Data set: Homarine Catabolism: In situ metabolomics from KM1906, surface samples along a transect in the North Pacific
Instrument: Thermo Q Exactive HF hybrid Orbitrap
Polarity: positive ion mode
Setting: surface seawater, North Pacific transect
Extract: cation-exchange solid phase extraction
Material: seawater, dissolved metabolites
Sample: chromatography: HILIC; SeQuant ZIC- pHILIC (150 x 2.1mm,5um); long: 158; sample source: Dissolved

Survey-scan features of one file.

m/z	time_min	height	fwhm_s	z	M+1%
520.838	14.65	1.7e4	18	-	-
89.108	14.67	5.1e4	191	-	-
338.886	14.67	2.4e4	11	-	-
416.862	14.67	1.7e4	14	-	-
172.097	14.67	1.6e4	44	-	-
270.885	14.68	1.9e4	17	-	-
460.855	14.73	1.7e4	62	-	-
124.041	14.73	1.5e4	14	-	-
228.105	14.73	1.5e4	19	-	-
109.076	14.76	1.7e4	52	-	-
315.301	14.79	1.6e4	6	-	-
277.098	14.79	1.5e4	18	-	-
294.952	14.81	5.6e4	142	-	-
139.988	14.81	2.7e4	80	-	-
186.953	14.81	2.6e4	52	-	-
334.090	14.81	1.7e4	23	-	-
105.043	14.83	4.4e4	23	-	-
214.984	14.83	1.8e4	63	-	-
174.113	14.83	1.6e4	72	-	-
335.978	14.84	2.8e4	63	-	-
582.840	14.84	2.3e4	12	-	-
75.094	14.86	1.9e4	23	-	-
124.041	14.86	1.5e4	11	-	-
227.201	14.86	1.5e4	27	-	-
296.918	14.87	1.6e4	35	-	-
230.916	14.87	1.6e4	27	-	-
506.853	14.90	1.7e4	23	-	-
156.077	14.90	1.6e4	20	-	-
93.070	14.90	1.5e4	7	-	-
421.874	14.92	1.5e4	11	-	-
124.041	14.94	1.8e4	11	-	-
537.166	14.94	1.5e4	11	-	-
77.039	14.98	3.6e4	40	-	-
193.002	14.98	2.1e4	60	-	-
211.170	15.00	1.5e4	8	-	-
274.910	15.01	1.7e4	23	-	-
323.910	15.03	1.9e4	38	-	-
314.147	15.08	1.6e4	45	-	-
357.973	15.09	1.5e4	34	-	-
208.935	15.12	2.0e4	65	-	-
468.942	15.12	1.6e4	15	-	-
200.968	15.16	1.9e4	55	-	-
596.879	15.16	1.7e4	34	-	-
124.040	15.16	1.6e4	32	-	-
96.056	15.19	6.8e4	17	-	-
144.081	15.19	2.1e4	36	-	-
416.374	15.19	1.7e4	6	-	-
140.143	15.19	1.5e4	7	-	-
85.051	15.20	5.6e4	6	-	-
120.056	15.20	5.2e4	7	-	-
69.045	15.20	4.0e4	7	-	-
137.057	15.20	3.4e4	6	-	-
123.056	15.20	3.1e4	24	-	-
86.097	15.20	2.4e4	13	-	-
70.041	15.20	2.2e4	9	-	-
106.066	15.20	1.9e4	19	-	-
77.039	15.22	3.5e4	18	-	-
207.018	15.22	2.3e4	24	-	-
105.070	15.22	1.7e4	33	-	-
447.347	15.22	1.5e4	16	-	-
356.280	15.22	1.5e4	66	-	-
109.065	15.22	1.5e4	29	-	-
107.061	15.23	2.5e4	12	-	-
172.097	15.23	1.6e4	13	-	-
313.996	15.25	3.6e4	71	-	-
456.883	15.25	2.9e4	116	-	-
178.986	15.25	2.3e4	57	-	-
212.165	15.25	1.5e4	74	-	-
121.101	15.25	1.5e4	36	-	-
435.951	15.27	2.7e4	11	-	-
113.060	15.27	2.0e4	118	-	-
480.861	15.27	1.7e4	17	-	-
382.130	15.27	1.6e4	18	-	-
186.149	15.28	1.7e4	33	-	-
198.149	15.30	2.2e4	220	-	-
127.087	15.30	1.6e4	28	-	-
227.276	15.31	1.9e4	20	-	-
77.039	15.33	3.4e4	11	-	-
230.916	15.33	1.7e4	18	-	-
294.973	15.33	1.7e4	76	-	-
334.090	15.33	1.6e4	29	-	-
134.097	15.33	1.6e4	7	-	-
340.349	15.34	1.5e4	22	-	-
169.086	15.36	2.0e4	38	-	-
208.127	15.36	1.8e4	25	-	-
384.403	15.36	1.6e4	29	-	-
357.099	15.39	1.6e4	23	-	-
279.903	15.41	2.0e4	70	-	-
135.067	15.41	1.6e4	49	-	-
296.918	15.41	1.6e4	17	-	-
421.874	15.41	1.6e4	8	-	-
124.097	15.42	1.5e4	13	-	-
580.860	15.42	1.5e4	11	-	-
475.894	15.44	3.0e4	78	-	-
552.871	15.45	2.7e4	70	-	-
128.082	15.45	1.5e4	27	-	-
123.067	15.47	3.0e4	26	-	-
314.147	15.47	1.9e4	29	-	-
209.154	15.47	1.6e4	43	-	-
157.086	15.47	1.6e4	7	-	-
77.039	15.48	3.3e4	8	-	-
154.086	15.51	1.5e4	8	-	-
124.041	15.53	1.9e4	33	-	-
93.070	15.53	1.6e4	43	-	-
174.113	15.55	1.7e4	76	-	-
473.898	15.56	2.6e4	93	-	-
477.869	15.56	1.9e4	56	-	-
179.064	15.56	1.7e4	136	-	-
162.985	15.56	1.6e4	68	-	-
353.056	15.56	1.6e4	17	-	-
369.135	15.58	1.7e4	83	-	-
227.273	15.58	1.7e4	27	-	-
304.900	15.59	3.8e4	179	-	-
470.938	15.62	2.0e4	123	-	-
397.916	15.64	4.7e4	177	-	-
89.060	15.64	1.4e4	77	-	-
422.870	15.66	5.2e4	183	-	-
401.887	15.67	5.4e4	186	-	-
600.850	15.67	2.6e4	67	-	-
109.076	15.67	1.7e4	64	-	-
596.879	15.69	2.0e4	70	-	-
143.011	15.69	1.5e4	48	-	-
412.890	15.69	1.5e4	8	-	-
318.939	15.70	5.0e4	126	-	-
518.902	15.70	2.1e4	97	-	-
478.866	15.72	5.7e4	182	-	-
390.964	15.73	3.8e4	79	-	-
295.973	15.73	1.6e4	54	-	-
660.816	15.73	1.5e4	28	-	-
656.844	15.75	2.4e4	17	-	-
393.958	15.75	2.3e4	83	-	-
124.041	15.75	1.8e4	15	-	-
340.349	15.75	1.7e4	50	-	-
560.815	15.75	1.6e4	15	-	-
215.164	15.75	1.5e4	37	-	-
166.050	15.77	1.6e4	97	-	-
77.039	15.78	4.2e4	15	-	-
284.295	15.78	1.5e4	23	-	-
97.051	15.83	1.6e4	19	-	-
156.077	15.83	1.5e4	26	-	-
170.154	15.84	1.7e4	51	-	-
77.039	15.86	3.3e4	28	-	-
241.004	15.86	1.6e4	76	-	-
137.057	15.88	1.5e4	5	-	-
73.065	15.89	1.5e4	58	-	-
136.076	15.91	1.7e4	68	-	-
86.097	15.91	1.6e4	22	-	-
384.403	15.91	1.6e4	58	-	-
476.892	15.92	1.9e4	84	-	-
513.946	15.94	1.5e4	20	-	-
208.127	15.95	1.8e4	61	-	-
153.128	15.95	1.5e4	22	-	-
172.097	15.95	1.4e4	52	-	-
444.895	15.97	1.9e4	83	-	-
213.078	15.98	1.5e4	17	-	-
373.950	16.00	2.1e4	21	-	-
458.914	16.00	1.6e4	36	-	-
228.105	16.00	1.5e4	49	-	-
202.144	16.02	1.7e4	59	-	-
323.910	16.03	2.0e4	134	-	-
124.041	16.03	1.8e4	24	-	-
656.845	16.05	1.6e4	36	-	-
462.147	16.05	1.6e4	26	-	-
351.938	16.05	1.5e4	8	-	-
184.889	16.06	4.1e4	74	-	-
460.855	16.06	1.6e4	27	-	-
169.086	16.06	1.5e4	94	-	-
230.175	16.08	1.7e4	260	-	-
500.891	16.09	2.7e4	102	-	-
227.271	16.09	1.6e4	23	-	-
404.859	16.11	1.9e4	102	-	-
105.070	16.13	1.5e4	13	-	-
382.877	16.16	6.4e4	182	-	-
402.885	16.16	3.4e4	54	-	-
124.041	16.17	1.7e4	9	-	-
72.045	16.17	1.5e4	35	-	-
392.960	16.19	3.0e4	141	-	-
469.939	16.20	5.6e4	143	-	-
133.097	16.20	2.9e4	38	-	-
440.907	16.20	2.8e4	30	-	-
249.185	16.20	1.7e4	21	-	-
477.869	16.20	1.7e4	46	-	-
170.118	16.20	1.5e4	11	-	-
416.374	16.20	1.5e4	64	-	-
111.117	16.20	1.5e4	12	-	-
357.973	16.22	1.9e4	75	-	-
63.064	16.23	1.6e4	13	-	-
443.899	16.23	1.5e4	11	-	-
334.090	16.23	1.5e4	25	-	-
244.933	16.25	3.5e4	167	-	-
344.892	16.27	3.0e4	18	-	-
295.973	16.27	1.6e4	29	-	-
364.867	16.27	1.6e4	71	-	-
121.101	16.30	1.8e4	41	-	-
124.041	16.31	1.7e4	20	-	-
153.128	16.31	1.5e4	31	-	-
266.915	16.33	1.5e4	73	-	-
399.891	16.34	6.4e4	183	-	-
151.097	16.34	1.6e4	78	-	-
149.117	16.34	1.5e4	67	-	-
